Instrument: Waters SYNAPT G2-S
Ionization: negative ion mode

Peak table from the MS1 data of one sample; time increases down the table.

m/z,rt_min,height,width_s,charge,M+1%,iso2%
229.109,3.08,2.3e2,18,-,-,-
321.155,3.08,1.9e2,6,-,-,-
137.024,3.08,1.7e2,12,-,-,-
405.119,3.10,1.9e3,4,-,-,-
359.135,3.10,1.5e3,5,-,-,-
289.166,3.10,1.0e3,10,-,-,-
373.153,3.10,5.7e2,6,-,-,-
231.087,3.10,5.7e2,6,-,-,-
365.183,3.10,5.4e2,7,-,-,-
518.166,3.10,3.8e2,5,-,-,-
292.048,3.10,3.8e2,4,-,-,-
491.152,3.10,3.4e2,11,-,-,-
226.018,3.10,3.0e2,29,-,-,-
116.928,3.10,2.8e2,21,-,-,-
415.163,3.10,2.4e2,15,-,-,-
269.139,3.10,1.9e2,12,-,-,-
481.121,3.10,1.8e2,9,-,-,-
433.113,3.12,2.1e3,6,1,21,-
240.123,3.12,1.7e3,5,-,-,-
302.056,3.12,1.0e3,7,-,-,-
375.130,3.12,9.6e2,6,-,-,-
433.078,3.12,8.1e2,5,-,-,-
413.146,3.12,7.6e2,5,-,-,-
346.097,3.12,7.5e2,11,-,-,-
332.117,3.12,6.6e2,26,-,-,-
397.112,3.12,3.3e2,9,-,-,-
313.167,3.12,3.1e2,17,-,-,-
400.169,3.12,2.4e2,12,-,-,-
220.993,3.12,2.2e2,13,-,-,-
275.187,3.12,1.8e2,9,-,-,-
211.061,3.15,1.7e3,5,-,-,-
283.155,3.15,1.2e3,5,-,-,-
243.143,3.15,7.1e2,5,-,-,-
209.045,3.15,6.8e2,4,-,-,-
451.124,3.15,5.6e2,6,-,-,-
167.071,3.15,3.3e2,19,-,-,-
315.181,3.15,3.3e2,9,-,-,-
205.007,3.15,2.6e2,17,-,-,-
145.013,3.15,2.1e2,24,-,-,-
489.141,3.16,1.2e3,5,-,-,-
